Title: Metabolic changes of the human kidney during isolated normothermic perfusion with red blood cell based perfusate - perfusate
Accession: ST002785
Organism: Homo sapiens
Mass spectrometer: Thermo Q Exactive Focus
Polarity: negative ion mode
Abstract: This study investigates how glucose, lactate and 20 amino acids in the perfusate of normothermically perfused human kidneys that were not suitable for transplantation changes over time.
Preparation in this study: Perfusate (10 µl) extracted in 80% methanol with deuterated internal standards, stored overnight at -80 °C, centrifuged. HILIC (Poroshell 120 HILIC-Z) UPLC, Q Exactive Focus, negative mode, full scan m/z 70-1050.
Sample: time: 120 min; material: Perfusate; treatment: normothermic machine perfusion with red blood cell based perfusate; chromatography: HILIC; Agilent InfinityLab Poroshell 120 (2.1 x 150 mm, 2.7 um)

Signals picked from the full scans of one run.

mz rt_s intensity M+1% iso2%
254.967 735 3.1e5 - -
156.990 736 2.9e7 4 1
158.970 736 7.0e5 - -
142.975 736 4.0e5 - -
114.980 736 3.2e5 - -
137.996 737 7.3e5 - -
158.989 737 2.1e6 - -
174.896 737 4.4e5 - -
78.958 737 5.8e5 - -
78.958 739 6.2e5 - -
174.895 740 4.8e5 - -
548.866 740 3.8e5 - -
191.019 741 5.4e6 6 1
291.083 741 2.0e6 9 -
448.814 741 3.4e5 - -
410.858 741 1.4e6 4 6
288.072 741 1.3e6 10 2
73.029 741 7.7e5 - -
78.958 741 5.4e5 - -
315.041 741 2.7e5 - -
165.019 742 1.8e6 8 -
147.030 742 3.7e5 - -
294.915 742 4.3e6 3 -
175.060 742 8.0e5 8 -
239.016 742 7.6e5 - -
432.840 742 7.5e5 - -
195.051 742 3.3e6 7 2
372.902 743 5.5e6 - -
196.983 743 6.0e5 - -
141.060 743 2.7e5 - -
238.994 743 1.5e6 7 8
376.918 743 8.8e5 7 -
316.897 743 7.3e5 - -
140.970 743 3.5e5 - -
296.913 744 2.8e5 - -
262.955 744 5.8e5 6 -
78.958 744 5.2e5 - -
514.843 745 3.0e5 - -
278.986 745 6.9e5 9 -
398.900 745 4.1e5 - -
320.996 746 1.1e6 10 -
403.000 746 4.0e5 - -
636.793 746 2.7e5 - -
458.921 747 4.4e5 - -
256.959 747 9.4e6 - -
394.884 747 3.6e6 - -
360.988 747 3.8e5 - -
196.938 747 4.6e7 1 -
141.061 748 7.9e5 - -
198.943 749 5.4e5 - -
416.866 749 2.8e6 - -
498.869 749 1.2e6 - -
141.063 749 7.2e5 - -
140.971 750 7.6e5 - -
78.958 751 4.5e5 - -
154.062 751 3.3e5 - -
580.872 751 4.7e5 - -
442.947 752 2.8e6 - -
346.018 752 3.3e5 - -
141.017 752 3.6e8 5 -
223.020 752 4.1e7 - -
278.941 752 2.6e7 3 -
122.022 752 2.0e6 - -
87.009 752 8.7e5 - -
178.972 752 3.8e5 - -
450.979 752 3.4e5 - -
438.848 752 3.0e5 - -
127.001 752 3.8e6 - -
117.929 753 6.0e5 - -
361.947 753 4.3e5 - -
78.958 753 4.0e5 - -
469.029 754 1.4e6 - -
520.851 754 4.4e5 - -
307.027 754 3.4e5 - -
382.926 754 2.2e6 - -
368.976 754 6.2e5 - -
291.007 754 4.3e5 - -
280.945 754 4.1e5 - -
172.958 755 1.2e6 - -
141.061 755 9.2e5 - -
101.981 755 5.7e5 - -
224.023 755 2.6e6 19 -
524.951 755 8.6e5 - -
151.026 755 3.0e5 - -
602.853 755 2.8e5 - -
305.023 755 1.8e7 8 -
360.944 755 7.3e6 - -
387.025 755 4.9e6 11 -
546.932 755 8.0e5 - -
209.004 755 6.2e5 - -
224.999 755 4.1e5 - -
628.934 755 3.5e5 - -
384.905 755 2.8e5 - -
194.906 756 1.9e6 - -
464.929 756 1.6e6 - -
428.102 756 1.4e6 - -
427.018 756 1.1e6 13 -
340.915 756 6.4e5 - -
404.908 756 5.1e5 - -
133.051 756 4.3e5 - -
328.984 756 2.2e6 8 -
410.987 756 1.4e6 - -
492.990 756 5.6e5 - -
116.928 756 5.7e6 - -
166.993 757 2.7e5 - -
99.006 757 1.0e7 - -
143.021 757 3.1e6 - -
142.996 757 2.3e6 - -
120.038 757 7.9e5 - -
78.958 757 3.9e5 - -
195.905 757 3.3e5 - -
181.009 757 1.5e7 - -
263.012 757 7.5e6 7 -
246.981 757 4.7e6 - -
300.923 757 3.9e6 - -
345.015 757 3.6e6 - -
140.972 757 9.3e5 - -
551.031 757 3.4e5 - -
509.021 757 3.3e5 - -
368.081 758 1.1e6 13 -
264.926 758 4.5e5 - -
574.993 758 3.4e5 - -
532.087 758 3.3e5 - -
510.106 758 2.7e5 - -
257.963 758 3.6e5 - -
141.061 758 8.9e5 - -
247.984 758 2.8e5 - -
286.973 758 1.1e6 - -
352.945 758 4.0e5 - -
158.939 759 9.0e5 - -
450.084 759 8.2e5 - -
155.032 759 3.8e5 - -
258.986 759 3.6e5 - -
100.009 759 2.7e5 - -
141.062 759 8.9e5 - -
140.973 759 8.5e5 - -
182.012 760 6.5e5 - -
78.958 760 4.4e5 - -
141.061 760 8.0e5 - -
270.942 762 4.7e5 - -
78.958 762 3.8e5 - -
324.884 763 2.7e5 - -
73.029 763 7.6e5 - -
204.970 764 1.7e6 - -
258.913 764 1.1e6 - -
302.902 764 3.2e5 - -
236.931 764 6.6e5 - -
78.959 765 3.4e5 - -
176.983 766 9.8e5 - -
78.958 766 3.9e5 - -
218.920 767 4.2e5 - -
144.975 767 4.1e5 - -
146.966 767 9.5e5 - -
162.960 767 4.3e5 - -
141.063 768 5.2e5 - -
78.958 768 3.7e5 - -
100.985 769 9.9e5 - -
141.061 769 5.0e5 - -
115.007 770 2.7e5 - -
292.926 771 6.5e5 - -
78.958 771 3.9e5 - -
484.024 772 3.8e5 - -
140.972 772 3.7e5 - -
146.045 774 6.2e5 - -
147.029 776 3.6e5 - -
141.062 776 2.7e5 - -
175.060 777 8.4e5 - -
78.958 777 3.7e5 - -
357.103 778 4.7e5 - -
165.019 779 2.3e6 9 -
121.029 779 4.5e5 10 -
78.958 780 3.7e5 - -
291.083 780 2.2e6 10 2
288.072 780 1.8e6 11 -
315.041 780 3.5e5 - -
174.895 781 3.0e5 - -
175.018 782 3.0e5 - -
191.019 782 4.6e6 6 -
174.893 782 2.7e5 - -
121.031 786 4.3e5 - -
78.958 786 3.3e5 - -
174.895 787 2.8e5 - -
121.031 795 4.2e5 - -
78.958 795 3.1e5 - -
121.031 797 3.7e5 - -
78.959 798 2.9e5 - -
121.031 799 4.5e5 3 -
174.894 800 2.7e5 - -
78.958 801 2.8e5 - -
174.894 802 2.7e5 - -
78.958 803 2.8e5 - -
78.958 805 3.0e5 - -
526.884 807 2.7e5 - -
121.031 808 4.4e5 - -
350.920 808 8.1e6 - -
462.042 808 9.9e5 - -
129.019 818 2.9e5 - -
216.853 825 3.9e5 - -
100.985 833 2.8e5 - -
216.853 853 6.0e5 - -
96.969 854 3.6e5 - -
216.853 873 5.8e5 - -
216.853 886 3.9e5 - -
216.853 898 4.5e5 - -
216.853 908 1.2e6 - -
294.830 908 2.7e5 24 -
216.853 935 1.2e6 - -
274.882 935 5.2e6 - -
184.136 962 1.3e6 - -
275.881 972 5.8e5 - -
216.853 973 1.5e6 - -
294.831 973 3.5e5 25 11
217.854 973 3.2e5 6 -
145.098 978 1.2e6 6 -
119.035 980 2.0e7 - -
112.985 1040 6.4e5 - -
173.009 1040 8.3e5 - -
392.876 1043 3.6e5 - -
216.853 1047 1.0e6 - -
121.031 1064 6.3e5 - -
120.038 1090 9.7e5 - -
227.005 1112 1.2e6 - -
334.848 1112 2.8e5 17 -
352.858 1123 3.9e5 18 -
346.099 1123 1.1e7 - -
312.900 1123 4.0e5 - -
156.001 1126 4.4e5 - -
330.911 1129 7.4e5 - -
347.102 1129 1.5e6 - -
348.095 1129 7.6e5 - -
166.983 1131 2.2e6 - -
155.001 1132 8.7e6 - -
234.923 1132 2.3e6 - -
156.998 1132 3.1e5 - -
252.934 1133 2.2e6 - -
343.994 1135 3.5e5 - -
192.911 1145 5.1e5 - -
194.906 1151 1.0e7 - -
315.041 1151 1.2e6 10 -
195.905 1152 1.7e6 7 -
284.919 1152 3.8e5 - -
291.083 1158 1.1e6 - -
196.903 1158 4.6e5 - -
288.073 1164 2.2e6 - -
272.883 1164 7.7e5 - -
289.104 1164 2.7e5 - -
166.054 1172 3.5e6 - -
247.990 1204 4.2e5 - -
286.078 1213 8.2e6 - -
172.958 1213 1.0e6 - -
235.953 1217 1.0e6 - -
287.081 1218 7.3e5 - -
94.980 1246 4.6e6 - -
115.007 1261 6.3e5 - -
115.007 1292 7.7e5 - -
115.007 1296 8.0e5 - -
115.007 1304 8.1e5 - -
116.928 1315 3.5e6 - -
117.929 1316 4.2e5 - -
135.971 1335 4.0e5 - -
200.119 1351 5.3e5 - -
213.078 1365 5.2e5 4 -
82.030 1369 2.3e6 - -
216.853 1369 1.1e6 - -
255.233 1371 2.7e6 - -
136.891 1371 4.8e5 - -
163.087 1371 4.0e5 - -
182.093 1372 7.9e5 - -
138.013 1372 3.8e5 - -
109.040 1373 3.4e5 - -
212.075 1374 5.0e6 - -
134.894 1374 1.8e6 - -
186.103 1374 1.7e6 11 -
283.264 1374 1.3e6 19 -
147.092 1374 9.2e5 - -
73.029 1374 8.4e5 - -
158.072 1374 6.4e5 - -
149.072 1374 3.9e5 - -
149.108 1375 3.1e5 - -
115.007 1376 1.0e6 - -
133.077 1376 3.8e5 - -
349.073 1376 3.4e5 9 -
117.004 1377 3.6e5 - -
256.236 1378 4.6e5 - -
161.913 1378 3.7e5 - -
146.966 1379 5.6e5 - -
